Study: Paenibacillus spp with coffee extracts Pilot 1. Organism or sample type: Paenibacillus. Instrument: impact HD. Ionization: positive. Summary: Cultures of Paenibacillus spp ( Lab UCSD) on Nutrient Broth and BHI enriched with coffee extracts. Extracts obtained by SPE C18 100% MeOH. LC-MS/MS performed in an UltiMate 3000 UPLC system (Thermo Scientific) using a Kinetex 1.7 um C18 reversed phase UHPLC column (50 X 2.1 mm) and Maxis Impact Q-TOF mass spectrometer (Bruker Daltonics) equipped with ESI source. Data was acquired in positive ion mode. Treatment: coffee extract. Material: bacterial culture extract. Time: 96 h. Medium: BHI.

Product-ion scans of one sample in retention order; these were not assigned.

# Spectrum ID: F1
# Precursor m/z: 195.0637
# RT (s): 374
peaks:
> 69.0018	2
> 70.0206	4
> 83.0181	4
> 98.0099	3
> 98.0207	3
> 109.0028	3
> 110.0364	27
> 123.0090	15
> 124.0761	3
> 138.0349	100
> 139.0370	4
> 154.0439	7
> 195.0639	26

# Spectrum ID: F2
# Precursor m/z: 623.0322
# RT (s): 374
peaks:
> 269.9196	5
> 287.9311	5
> 289.9279	7
> 290.9127	5
> 291.9230	4
> 292.9091	4
> 309.9377	5
> 329.9460	5
> 331.9416	14
> 333.9374	4
> 351.9486	10
> 352.9350	6
> 353.9437	5
> 373.9508	5
> 393.9619	28
> 395.9600	6
> 411.9722	4
> 413.9695	17
> 415.9655	10
> 455.9816	17
> 457.9776	8
> 475.9875	26
> 477.9833	45
> 478.9884	4
> 494.0003	4
> 540.0029	100
> 541.0060	9
> 558.0138	33
> 559.0221	4
> 623.0308	88

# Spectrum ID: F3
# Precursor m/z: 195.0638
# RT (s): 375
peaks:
> 69.0001	4
> 70.0215	2
> 83.0186	5
> 109.0039	5
> 110.0354	20
> 123.0098	11
> 138.0351	100
> 139.0376	10
> 151.0721	2
> 154.0438	6
> 195.0634	24

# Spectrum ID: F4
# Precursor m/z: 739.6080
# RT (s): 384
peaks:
> 104.9574	6
> 184.8625	10
> 186.9704	4
> 228.9618	10
> 381.2865	100
> 382.2945	24
> 383.2869	5
> 385.2263	6
> 520.2587	5

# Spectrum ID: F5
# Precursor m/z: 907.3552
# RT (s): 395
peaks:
> 515.1916	1
> 907.3553	100

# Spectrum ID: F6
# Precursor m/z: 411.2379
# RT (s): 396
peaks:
> 104.9566	19
> 166.9828	7
> 184.8647	15
> 295.1309	6
> 329.2292	100
> 330.2348	42
> 331.2454	7

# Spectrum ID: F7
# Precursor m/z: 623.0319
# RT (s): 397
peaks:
> 125.9606	4
> 245.9159	4
> 247.9125	4
> 267.9249	4
> 269.9211	5
> 287.9330	4
> 289.9290	12
> 290.9132	6
> 292.9056	5
> 309.9392	6
> 311.9347	7
> 331.9412	12
> 333.9363	7
> 349.9535	5
> 351.9478	9
> 353.9474	5
> 373.9537	4
> 393.9615	23
> 395.9584	5
> 413.9688	13
> 415.9639	14
> 455.9815	26
> 457.9774	8
> 475.9860	25
> 477.9858	39
> 478.9826	6
> 540.0025	100
> 541.0084	13
> 558.0149	37
> 602.0155	4
> 620.4100	78
> 620.9113	49
> 621.4128	19
> 623.0310	94

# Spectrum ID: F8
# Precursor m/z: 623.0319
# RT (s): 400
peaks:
> 125.9583	10
> 184.8618	4
> 191.9332	3
> 228.9630	6
> 245.9171	4
> 247.9132	4
> 267.9221	3
> 269.9214	5
> 274.9165	4
> 289.9288	6
> 291.9237	7
> 311.9358	5
> 331.9413	11
> 333.9341	4
> 349.9487	4
> 351.9478	12
> 352.9347	4
> 353.9430	5
> 371.9570	6
> 373.9568	5
> 393.9618	22
> 413.9698	15
> 415.9663	16
> 455.9806	19
> 457.9755	7
> 475.9878	26
> 477.9837	37
> 478.9799	4
> 540.0024	100
> 541.0057	12
> 558.0149	28
> 559.0184	6
> 620.4107	28
> 620.9112	20
> 621.4111	12
> 623.0312	81

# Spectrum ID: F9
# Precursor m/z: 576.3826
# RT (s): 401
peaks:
> 104.9553	5
> 184.8627	12
> 186.9691	9
> 301.1283	3
> 329.2300	5
> 346.7843	4
> 411.2292	2
> 413.2624	20
> 495.2974	2
> 519.2622	6
> 520.2704	5
> 532.3544	5
> 532.8547	5
> 533.3447	4
> 573.4243	3
> 573.5300	3
> 576.3829	100

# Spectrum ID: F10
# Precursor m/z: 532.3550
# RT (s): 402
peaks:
> 104.9546	2
> 160.9916	2
> 184.8637	11
> 228.9622	3
> 252.8630	3
> 266.8815	2
> 285.1110	2
> 346.7753	3
> 413.2582	2
> 495.2980	8
> 532.3544	100

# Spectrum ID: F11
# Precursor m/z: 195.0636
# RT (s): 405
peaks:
> 81.0033	3
> 83.0186	4
> 98.0205	3
> 109.0042	6
> 110.0347	33
> 111.0198	3
> 123.0092	17
> 124.0783	3
> 138.0347	100
> 139.0386	5
> 154.0448	6
> 195.0619	41

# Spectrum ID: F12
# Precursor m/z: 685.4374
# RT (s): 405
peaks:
> 104.9548	1
> 184.8614	2
> 186.9684	1
> 209.9191	1
> 228.9625	1
> 346.7777	1
> 424.7641	1
> 519.2581	8
> 520.2646	2
> 685.4365	100

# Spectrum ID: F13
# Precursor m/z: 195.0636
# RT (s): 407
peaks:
> 68.9996	3
> 70.0211	4
> 83.0188	12
> 98.0237	3
> 110.0353	39
> 123.0087	18
> 124.0774	3
> 138.0342	100
> 139.0383	9
> 195.0639	28

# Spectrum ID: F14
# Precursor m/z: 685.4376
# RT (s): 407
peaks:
> 184.8620	1
> 186.9724	1
> 228.9624	1
> 266.8770	1
> 346.7750	1
> 421.1283	1
> 519.2576	7
> 520.2553	4
> 683.2717	1
> 683.4544	1
> 683.5265	1
> 685.4371	100

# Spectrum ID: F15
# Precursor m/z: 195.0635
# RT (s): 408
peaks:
> 69.0016	6
> 83.0187	7
> 98.0210	3
> 109.0038	4
> 110.0352	28
> 123.0093	13
> 124.0781	3
> 136.0178	3
> 138.0346	100
> 139.0374	5
> 154.0449	2
> 195.0635	23

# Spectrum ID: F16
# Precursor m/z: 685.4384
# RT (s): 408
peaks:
> 184.8638	2
> 186.9710	1
> 214.9469	1
> 226.8564	1
> 228.9648	1
> 252.8584	1
> 346.7808	1
> 368.8325	1
> 421.1234	1
> 519.2584	8
> 520.2615	3
> 685.4376	100

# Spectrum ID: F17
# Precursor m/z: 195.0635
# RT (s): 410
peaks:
> 98.0221	2
> 109.0053	7
> 110.0347	25
> 123.0100	13
> 138.0346	100
> 139.0379	4
> 154.0460	3
> 163.0312	2
> 195.0639	29

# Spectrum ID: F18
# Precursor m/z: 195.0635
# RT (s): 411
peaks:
> 83.0192	12
> 98.0238	3
> 110.0354	33
> 123.0091	16
> 136.0215	2
> 138.0348	100
> 139.0387	8
> 153.0411	4
> 154.0436	5
> 195.0643	24

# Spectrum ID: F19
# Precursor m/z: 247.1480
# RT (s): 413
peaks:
> 80.9048	5
> 83.0195	3
> 107.0233	11
> 124.0530	100
> 125.0562	5
> 148.0569	29
> 165.0854	5
> 184.8634	9

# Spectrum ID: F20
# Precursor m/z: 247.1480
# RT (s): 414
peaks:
> 80.9092	3
> 83.0189	5
> 104.9563	2
> 107.0249	9
> 120.0463	2
> 124.0535	100
> 148.0572	15
> 165.0846	13
> 184.8616	2
> 245.1824	2

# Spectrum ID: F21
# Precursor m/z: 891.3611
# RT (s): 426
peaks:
> 104.9557	1
> 184.8688	2
> 186.9657	1
> 214.9490	1
> 228.9626	2
> 268.9761	2
> 333.8043	1
> 415.1346	7
> 416.1375	2
> 446.7010	1
> 587.5452	2
> 891.3606	100

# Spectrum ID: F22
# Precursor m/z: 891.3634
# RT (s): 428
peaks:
> 188.9507	1
> 268.9745	1
> 415.1343	5
> 416.1368	1
> 499.1979	2
> 891.3619	100

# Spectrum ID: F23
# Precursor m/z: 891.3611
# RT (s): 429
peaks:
> 184.8631	1
> 228.9619	1
> 284.7975	1
> 415.1375	6
> 416.1453	1
> 685.4453	1
> 891.3605	100

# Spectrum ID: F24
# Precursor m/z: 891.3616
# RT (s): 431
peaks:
> 184.8666	1
> 196.9689	1
> 254.9639	1
> 268.9821	1
> 346.7863	1
> 392.9848	1
> 415.1371	5
> 416.1435	2
> 685.4410	1
> 891.3624	100

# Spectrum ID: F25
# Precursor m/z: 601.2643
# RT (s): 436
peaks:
> 90.9389	3
> 104.9549	7
> 172.9532	5
> 176.0388	6
> 184.8632	17
> 186.9683	11
> 196.9696	3
> 214.9472	2
> 226.8599	4
> 266.8763	2
> 284.7991	3
> 519.2590	100
> 520.2604	34
> 521.2609	8
> 599.4929	4

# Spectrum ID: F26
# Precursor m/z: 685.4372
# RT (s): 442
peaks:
> 176.0390	1
> 184.8643	1
> 186.9712	1
> 266.8745	1
> 519.2596	5
> 520.2597	1
> 685.4369	100

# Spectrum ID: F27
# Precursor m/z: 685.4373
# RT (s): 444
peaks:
> 104.9545	1
> 172.9527	1
> 176.0400	1
> 184.8636	1
> 186.9721	1
> 254.9659	1
> 519.2592	4
> 520.2585	1
> 685.4373	100

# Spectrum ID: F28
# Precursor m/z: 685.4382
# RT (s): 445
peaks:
> 184.8639	1
> 186.9702	1
> 268.9818	1
> 519.2598	5
> 520.2581	1
> 685.4373	100

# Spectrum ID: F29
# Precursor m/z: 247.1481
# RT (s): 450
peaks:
> 82.9069	3
> 83.0173	4
> 107.0257	4
> 124.0536	100
> 148.0566	40
> 165.0866	12
> 166.9803	4
> 184.8662	5

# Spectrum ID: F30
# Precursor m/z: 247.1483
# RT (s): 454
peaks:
> 65.9878	3
> 83.0177	3
> 107.0231	4
> 124.0533	100
> 125.0559	9
> 148.0565	28
> 165.0838	11
> 166.9805	3
> 184.8640	3

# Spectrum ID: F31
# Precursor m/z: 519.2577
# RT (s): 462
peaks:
> 104.9561	10
> 166.9810	2
> 172.9509	2
> 184.8627	4
> 186.9699	5
> 191.0007	2
> 254.9718	2
> 268.9830	1
> 437.1840	2
> 478.9944	1
> 517.3706	4
> 517.4631	3
> 519.2579	100

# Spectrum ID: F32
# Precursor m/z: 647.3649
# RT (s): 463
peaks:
> 104.9548	1
> 166.9825	1
> 175.0040	1
> 176.0372	1
> 184.8634	1
> 186.9704	2
> 196.9695	1
> 209.9245	1
> 214.9458	1
> 228.9660	1
> 252.8561	1
> 254.9609	1
> 266.8744	2
> 268.9835	1
> 324.1389	1
> 348.8847	1
> 587.5388	1
> 608.4164	1
> 644.3625	1
> 645.3448	1
> 647.3645	100

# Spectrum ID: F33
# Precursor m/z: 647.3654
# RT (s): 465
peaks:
> 104.9550	1
> 156.9615	1
> 166.9801	1
> 172.9551	2
> 176.0403	1
> 184.8647	1
> 186.9715	2
> 228.9643	1
> 254.9655	1
> 266.8792	1
> 268.9833	1
> 284.7949	1
> 323.1492	1
> 519.2563	1
> 608.4323	3
> 609.4206	2
> 645.4740	1
> 645.5549	1
> 647.3647	100

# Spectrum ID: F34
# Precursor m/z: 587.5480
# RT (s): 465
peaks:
> 64.9328	1
> 90.9367	1
> 104.9567	4
> 162.0202	1
> 166.9780	2
> 172.9552	2
> 175.0072	3
> 176.0408	1
> 176.9863	1
> 184.8651	3
> 186.9698	2
> 196.9700	1
> 254.9615	1
> 266.8719	1
> 268.9810	1
> 519.2604	15
> 520.2654	6
> 585.4451	1
> 585.5337	1
> 587.5482	100

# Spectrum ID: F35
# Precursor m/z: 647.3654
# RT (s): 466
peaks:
> 104.9556	4
> 132.9547	1
> 176.0400	2
> 184.8657	3
> 186.9692	5
> 228.9663	1
> 248.9945	1
> 254.9637	2
> 268.9852	1
> 323.1505	1
> 586.5311	1
> 608.4172	10
> 609.4243	4
> 645.4970	1
> 645.5345	2
> 647.3633	100

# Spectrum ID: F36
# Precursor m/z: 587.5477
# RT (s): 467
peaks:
> 104.9549	5
> 107.9294	1
> 132.9540	1
> 172.9517	3
> 176.0416	2
> 184.8658	2
> 186.9721	4
> 254.9636	2
> 268.9825	1
> 276.9113	1
> 519.2598	16
> 520.2635	4
> 585.2955	1
> 585.5312	2
> 587.5477	100

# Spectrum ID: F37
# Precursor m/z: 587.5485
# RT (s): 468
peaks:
> 104.9556	2
> 132.9558	1
> 175.0049	1
> 176.0394	3
> 184.8640	3
> 186.9712	4
> 254.9672	2
> 266.8769	1
> 268.9877	1
> 474.3100	1
> 475.3136	1
> 519.2584	17
> 520.2589	7
> 585.4448	2
> 585.5419	2
> 587.5476	100

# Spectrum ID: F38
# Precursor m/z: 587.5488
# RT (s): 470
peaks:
> 90.9389	1
> 104.9554	5
> 172.9541	2
> 176.0394	2
> 186.9700	5
> 209.9223	2
> 228.9619	1
> 254.9633	1
> 268.9843	2
> 323.1475	1
> 519.2574	14
> 520.2634	5
> 565.9220	1
> 585.4495	4
> 585.5281	3
> 587.5476	100

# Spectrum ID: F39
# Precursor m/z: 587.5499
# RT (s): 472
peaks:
> 104.9558	5
> 172.9527	2
> 176.0410	3
> 178.9554	1
> 184.8630	3
> 186.9704	8
> 187.9787	1
> 210.0308	1
> 228.9611	1
> 254.9661	1
> 266.8802	2
> 418.2345	1
> 474.3091	2
> 519.2569	16
> 520.2633	8
> 585.4571	4
> 585.5350	2
> 587.5487	100

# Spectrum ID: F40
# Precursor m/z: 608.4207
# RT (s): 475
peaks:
> 104.9562	6
> 128.9211	2
> 166.9823	2
> 172.9513	3
> 176.0394	2
> 184.8644	2
> 186.9698	11
> 214.9487	2
> 228.9610	2
> 244.9334	1
> 254.9645	2
> 268.9836	3
> 282.2628	1
> 605.5439	1
> 606.4150	2
> 608.4205	100
